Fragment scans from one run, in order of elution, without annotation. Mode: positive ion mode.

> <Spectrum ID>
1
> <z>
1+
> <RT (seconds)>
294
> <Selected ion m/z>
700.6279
n,m/z,INTENSITY
1,55.0187,100
2,71.0863,2
3,73.0290,6
4,89.0062,64
5,105.0013,3
6,115.0215,54
7,143.0163,78
8,202.7655,2
9,474.7942,3
10,584.5092,3

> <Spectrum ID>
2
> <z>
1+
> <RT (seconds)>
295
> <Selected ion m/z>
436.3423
n,m/z,INTENSITY
1,57.0707,12
2,71.0863,15
3,149.0235,100
4,167.0339,4

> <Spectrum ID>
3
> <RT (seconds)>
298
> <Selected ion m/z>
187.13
n,m/z,INTENSITY
1,67.0253,4
2,76.9338,12
3,77.9416,3
4,83.0862,25
5,88.0221,100
6,100.9573,4
7,105.0484,3
8,116.9521,63
9,117.9598,40
10,118.9676,66
11,119.9754,82
12,124.1198,3
13,134.9623,33
14,135.9699,13
15,141.9835,12
16,145.9544,3
17,163.9650,9
18,187.1267,21

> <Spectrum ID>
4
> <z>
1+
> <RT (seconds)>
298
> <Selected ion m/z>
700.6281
n,m/z,INTENSITY
1,55.0187,100
2,57.0706,3
3,71.0861,5
4,73.0290,10
5,85.1016,3
6,89.0062,59
7,105.0011,3
8,115.0215,49
9,143.0162,71
10,161.0266,2
11,312.0818,2
12,322.9259,2
13,323.2225,2
14,684.9460,2

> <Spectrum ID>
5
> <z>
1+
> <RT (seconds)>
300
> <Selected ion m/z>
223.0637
n,m/z,INTENSITY
1,55.0186,14
2,77.0062,7
3,87.0447,82
4,89.0600,3
5,91.0578,6
6,105.0010,74
7,119.0164,100
8,149.0233,25
9,193.1477,3
10,207.0332,7
11,209.0125,4
12,214.9604,3
13,223.0639,13

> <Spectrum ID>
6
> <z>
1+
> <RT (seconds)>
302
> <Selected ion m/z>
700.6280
n,m/z,INTENSITY
1,55.0187,100
2,57.0707,6
3,61.0116,2
4,71.0862,3
5,73.0291,10
6,85.1017,2
7,89.0062,59
8,105.0009,8
9,109.8696,2
10,115.0216,52
11,143.0163,77
12,175.0424,2
13,185.2028,2
14,217.8707,2
15,272.0182,1

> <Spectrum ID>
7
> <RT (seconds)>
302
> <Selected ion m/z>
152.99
n,m/z,INTENSITY
1,66.9875,2
2,69.0344,7
3,69.0707,2
4,70.9426,27
5,71.0612,2
6,79.0549,2
7,85.0291,7
8,88.9530,3
9,93.0705,3
10,97.0655,3
11,107.0861,2
12,109.1013,2
13,111.0444,2
14,111.9688,65
15,112.0876,2
16,113.1053,2
17,129.9792,25
18,135.0442,100

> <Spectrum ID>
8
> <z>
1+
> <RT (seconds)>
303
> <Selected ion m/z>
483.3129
n,m/z,INTENSITY
1,65.5602,18
2,65.5638,19
3,154.9064,6
4,159.0087,100
5,194.7181,5
6,423.4783,5

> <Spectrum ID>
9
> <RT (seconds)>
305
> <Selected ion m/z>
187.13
n,m/z,INTENSITY
1,76.9336,11
2,77.9412,2
3,83.0862,21
4,88.0222,89
5,100.9574,2
6,104.9523,3
7,116.9520,72
8,117.9598,54
9,118.9677,73
10,119.9754,100
11,134.9624,41
12,135.9704,13
13,141.9833,15
14,142.0682,3
15,142.9916,5
16,145.9542,8
17,163.9652,14
18,187.1261,21

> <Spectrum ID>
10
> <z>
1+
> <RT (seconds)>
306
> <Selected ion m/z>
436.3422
n,m/z,INTENSITY
1,57.0707,17
2,71.0863,30
3,75.0712,5
4,77.0566,5
5,149.0233,100
6,202.0959,4
7,221.1457,4
8,339.2115,5
9,347.8657,5

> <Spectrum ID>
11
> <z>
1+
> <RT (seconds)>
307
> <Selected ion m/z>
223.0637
n,m/z,INTENSITY
1,55.0187,15
2,56.9459,3
3,77.0065,4
4,87.0447,94
5,91.0578,5
6,95.0858,3
7,105.0010,64
8,119.0164,100
9,126.8937,3
10,137.0264,4
11,149.0233,17
12,167.0349,3
13,219.8642,3
14,223.0646,5

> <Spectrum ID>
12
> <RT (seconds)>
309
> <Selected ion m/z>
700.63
n,m/z,INTENSITY
1,55.0187,100
2,57.0706,5
3,71.0863,5
4,73.0292,10
5,73.9070,1
6,80.9552,1
7,85.1014,2
8,87.0268,2
9,89.0062,49
10,105.0007,6
11,115.0216,48
12,143.0163,75
13,161.0262,2
14,392.8512,1

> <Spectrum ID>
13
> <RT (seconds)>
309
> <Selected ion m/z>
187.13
n,m/z,INTENSITY
1,55.9351,4
2,76.9337,12
3,83.0862,18
4,88.0222,70
5,100.9573,5
6,104.9521,2
7,116.9520,74
8,117.9598,46
9,118.9676,68
10,119.9755,100
11,134.9623,43
12,135.9702,11
13,141.9833,15
14,142.0685,3
15,142.9911,5
16,145.9542,5
17,163.9648,13
18,187.1266,15

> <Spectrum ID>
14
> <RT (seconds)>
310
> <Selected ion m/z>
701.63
n,m/z,INTENSITY
1,55.0187,100
2,56.0221,6
3,57.0707,4
4,66.9873,3
5,73.0292,6
6,79.8938,3
7,85.1015,4
8,89.0062,54
9,90.0100,3
10,115.0217,46
11,116.0244,3
12,133.0560,3
13,143.0162,67
14,144.0195,13
15,535.7324,3

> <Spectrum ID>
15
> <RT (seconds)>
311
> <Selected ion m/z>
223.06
n,m/z,INTENSITY
1,55.0187,8
2,57.0705,3
3,77.0062,6
4,87.0447,100
5,105.0010,76
6,119.0164,94
7,137.0262,5
8,149.0233,22
9,168.2084,3
10,199.9979,4
11,207.0332,15

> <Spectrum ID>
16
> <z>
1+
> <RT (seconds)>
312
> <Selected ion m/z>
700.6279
n,m/z,INTENSITY
1,50.9450,1
2,55.0187,100
3,57.0707,7
4,71.0862,8
5,73.0292,12
6,85.1017,4
7,87.0267,1
8,89.0062,63
9,105.0008,5
10,115.0215,57
11,143.0162,98
12,161.0263,2
13,252.2881,1
14,501.5290,1

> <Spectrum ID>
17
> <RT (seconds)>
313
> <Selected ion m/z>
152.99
n,m/z,INTENSITY
1,52.9073,2
2,66.9851,2
3,69.0343,3
4,70.9425,47
5,79.0549,2
6,85.0293,4
7,88.9529,10
8,89.0026,9
9,107.0493,2
10,111.0805,3
11,111.9688,100
12,112.0181,2
13,112.0872,9
14,116.8384,2
15,129.9791,45
16,135.0442,77

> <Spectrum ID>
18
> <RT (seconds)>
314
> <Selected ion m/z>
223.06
n,m/z,INTENSITY
1,55.0186,12
2,77.0064,5
3,83.0541,3
4,87.0447,79
5,105.0009,60
6,119.0165,100
7,135.1160,3
8,137.0271,3
9,149.0234,13
10,223.0637,5

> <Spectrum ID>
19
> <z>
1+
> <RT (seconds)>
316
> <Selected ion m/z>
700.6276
n,m/z,INTENSITY
1,55.0187,100
2,57.0707,4
3,71.0862,6
4,73.0292,10
5,85.1018,3
6,87.0266,1
7,89.0062,54
8,105.0010,4
9,115.0216,47
10,143.0163,81
11,161.0266,2
12,650.0642,1

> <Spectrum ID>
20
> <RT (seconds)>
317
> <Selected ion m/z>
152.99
n,m/z,INTENSITY
1,69.0342,4
2,70.0660,3
3,70.9426,43
4,85.0290,3
5,88.9530,13
6,89.0025,4
7,93.0701,3
8,98.0079,4
9,100.0145,3
10,107.0859,2
11,110.0712,2
12,111.0446,2
13,111.0796,3
14,111.9687,100
15,112.0872,12
16,117.9592,3
17,129.9791,36
18,135.0441,60

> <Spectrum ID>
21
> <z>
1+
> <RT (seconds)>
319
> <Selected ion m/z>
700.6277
n,m/z,INTENSITY
1,55.0187,100
2,57.0707,6
3,61.0114,1
4,71.0863,6
5,73.0293,8
6,85.1016,3
7,87.0269,1
8,89.0062,59
9,105.0013,6
10,115.0216,53
11,143.0163,80
12,161.0269,1

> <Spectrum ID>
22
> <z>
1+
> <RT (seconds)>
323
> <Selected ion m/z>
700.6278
n,m/z,INTENSITY
1,55.0187,100
2,57.0707,7
3,61.0115,1
4,71.0863,6
5,73.0292,9
6,85.1017,2
7,87.0269,1
8,89.0062,58
9,105.0009,6
10,115.0216,48
11,133.0316,1
12,143.0163,74
13,161.0270,2

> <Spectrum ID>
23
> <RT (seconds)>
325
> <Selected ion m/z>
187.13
n,m/z,INTENSITY
1,60.9388,3
2,76.9337,12
3,83.0862,8
4,88.0222,37
5,94.9442,3
6,100.9571,5
7,104.9522,4
8,116.9520,64
9,117.9598,44
10,118.9676,68
11,119.9755,100
12,134.9624,37
13,135.9702,12
14,141.9835,13
15,142.9911,3
16,145.9542,4
17,163.9650,13
18,187.1263,8

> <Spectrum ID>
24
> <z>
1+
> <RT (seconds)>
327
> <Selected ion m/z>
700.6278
n,m/z,INTENSITY
1,55.0188,100
2,57.0707,4
3,61.0114,1
4,71.0863,6
5,73.0291,10
6,85.1018,3
7,87.0272,1
8,89.0062,55
9,105.0009,5
10,115.0216,54
11,143.0163,83
12,161.0272,2

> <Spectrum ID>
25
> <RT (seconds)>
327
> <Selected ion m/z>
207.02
n,m/z,INTENSITY
1,107.0495,5
2,115.9644,100
3,116.9722,3
4,133.0647,2
5,133.1012,2
6,133.9748,29
7,142.9752,1
8,147.0440,8
9,147.0807,2
10,151.0390,19
11,156.9904,3
12,161.0961,39
13,163.1117,1
14,165.9908,2
15,173.1073,1
16,184.0020,5
17,189.0910,15

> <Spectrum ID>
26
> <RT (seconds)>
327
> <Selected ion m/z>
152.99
n,m/z,INTENSITY
1,69.0344,3
2,69.0706,2
3,70.9426,46
4,71.0608,2
5,85.0291,3
6,88.9529,9
7,89.0027,15
8,93.0704,3
9,97.0654,2
10,98.0077,3
11,100.0143,2
12,107.0859,2
13,111.0926,2
14,111.9687,100
15,112.0182,2
16,112.0874,6
17,129.9792,32
18,135.0441,41

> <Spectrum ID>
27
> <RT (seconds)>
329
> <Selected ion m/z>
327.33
n,m/z,INTENSITY
1,57.0344,4
2,57.0707,100
3,66.9870,4
4,71.0863,64
5,85.1018,36
6,143.0290,3
7,145.1221,24
8,206.8879,7
9,224.8985,16
10,234.8820,5
11,238.1009,3
12,252.8937,15
13,259.7391,3
14,262.8777,7
15,280.8885,4
16,313.6912,3

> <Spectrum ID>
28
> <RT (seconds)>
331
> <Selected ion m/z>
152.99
n,m/z,INTENSITY
1,69.0344,3
2,70.9425,41
3,79.0550,2
4,85.0292,4
5,88.9531,9
6,89.0029,12
7,98.0077,3
8,100.0146,3
9,107.0862,2
10,111.9688,100
11,112.0872,2
12,129.9792,38
13,135.0442,54
14,135.0803,2

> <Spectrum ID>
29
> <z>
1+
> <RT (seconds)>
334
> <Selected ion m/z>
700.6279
n,m/z,INTENSITY
1,55.0188,100
2,57.0707,5
3,71.0863,6
4,73.0292,11
5,85.1016,5
6,87.0268,1
7,89.0062,57
8,93.9887,1
9,102.8814,1
10,105.0010,4
11,115.0216,49
12,143.0163,79
13,161.0275,1
14,174.0268,1
15,203.9173,1
16,568.4229,1

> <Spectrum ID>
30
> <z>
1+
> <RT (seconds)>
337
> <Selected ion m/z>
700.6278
n,m/z,INTENSITY
1,55.0187,100
2,57.0707,4
3,66.9867,2
4,66.9907,2
5,71.0861,4
6,73.0291,10
7,85.1018,4
8,89.0062,65
9,105.0008,8
10,115.0216,62
11,143.0164,84
12,312.7997,2
13,329.9109,2
14,404.1880,2
15,497.7057,2
16,651.5672,2
17,658.6620,2
18,682.1927,2

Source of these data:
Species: Penicillium sp.
MS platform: Q-Exactive Plus
Preparation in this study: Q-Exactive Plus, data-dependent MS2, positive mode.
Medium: potato dextrose broth, SPE-depleted
Method: Q-Exactive Plus, ddMS2, positive mode
Title: Penicillium sp SPE DepletedMedia
MassIVE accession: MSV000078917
